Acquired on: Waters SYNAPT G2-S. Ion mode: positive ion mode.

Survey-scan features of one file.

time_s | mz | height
23 | 294.9284 | 4.9e2
23 | 223.0643 | 2.8e2
27 | 343.2954 | 5.1e2
27 | 193.1449 | 4.7e2
27 | 836.7678 | 3.6e2
27 | 432.2783 | 3.4e2
31 | 759.5711 | 4.6e2
31 | 468.5797 | 4.2e2
31 | 497.5972 | 4.2e2
31 | 372.6573 | 3.9e2
31 | 158.9787 | 3.5e2
31 | 177.1269 | 3.3e2
35 | 813.6331 | 7.2e2
35 | 210.1567 | 6.4e2
35 | 221.0881 | 5.1e2
35 | 356.6829 | 3.7e2
39 | 195.1861 | 9.0e2
39 | 296.2958 | 7.3e2
39 | 832.6850 | 6.9e2
39 | 144.9278 | 4.5e2
39 | 731.5220 | 4.1e2
39 | 709.4536 | 3.7e2
43 | 829.6512 | 8.2e2
43 | 706.1203 | 6.7e2
43 | 326.9653 | 5.7e2
43 | 410.2817 | 4.9e2
43 | 841.6487 | 4.8e2
43 | 274.1725 | 4.2e2
43 | 353.2188 | 4.1e2
47 | 781.1571 | 1.1e3
47 | 371.2303 | 5.2e2
47 | 179.0353 | 3.3e2
52 | 801.6403 | 5.2e2
52 | 239.1471 | 5.0e2
52 | 135.1190 | 5.0e2
52 | 837.6054 | 4.2e2
52 | 428.3728 | 4.1e2
52 | 458.2736 | 3.2e2
55 | 289.7770 | 5.5e2
55 | 523.4721 | 5.0e2
55 | 552.5039 | 3.6e2
60 | 668.6120 | 7.7e2
60 | 327.2023 | 6.5e2
60 | 246.7847 | 6.2e2
60 | 371.0629 | 5.3e2
60 | 523.6006 | 4.8e2
64 | 320.2926 | 4.3e2
76 | 221.0828 | 5.1e3
84 | 415.2488 | 4.3e3
93 | 759.4932 | 6.1e3
106 | 812.5187 | 7.2e3
111 | 472.3412 | 6.9e3
111 | 537.2984 | 5.9e3
115 | 349.1820 | 6.6e3
115 | 305.1563 | 6.2e3
115 | 283.1739 | 2.9e3
120 | 642.3588 | 6.1e3
120 | 617.4638 | 1.5e3
123 | 379.3035 | 2.1e3
123 | 401.2866 | 1.5e3
127 | 417.2603 | 5.1e3
127 | 721.5029 | 4.5e3
127 | 405.1586 | 2.5e3
127 | 770.4727 | 1.4e3
132 | 593.3637 | 7.5e3
132 | 388.2521 | 4.2e3
132 | 373.2340 | 3.6e3
132 | 550.3403 | 3.2e3
132 | 122.0240 | 2.9e3
132 | 237.1342 | 2.8e3
132 | 785.4484 | 2.4e3
132 | 154.0500 | 2.3e3
132 | 389.1847 | 2.0e3
132 | 453.1667 | 1.9e3
132 | 848.5381 | 1.8e3
132 | 682.4188 | 1.7e3
132 | 664.4540 | 1.6e3
132 | 661.4904 | 1.1e3
135 | 503.3040 | 5.3e3
135 | 799.5316 | 4.9e3
135 | 547.3292 | 3.6e3
135 | 638.3929 | 2.5e3
135 | 103.9560 | 2.4e3
135 | 440.3564 | 2.1e3
135 | 357.1579 | 2.0e3
135 | 825.5564 | 1.9e3
135 | 233.0796 | 1.8e3
135 | 239.1483 | 1.8e3
135 | 701.4005 | 1.7e3
135 | 706.1295 | 1.7e3
135 | 761.4492 | 1.6e3
135 | 529.4121 | 1.4e3
135 | 547.3595 | 1.4e3
135 | 343.1939 | 1.3e3
135 | 288.2896 | 1.0e3
140 | 708.1252 | 3.5e3
140 | 848.5599 | 2.5e3
140 | 265.1109 | 2.4e3
140 | 803.5361 | 1.6e3
140 | 726.4440 | 1.4e3
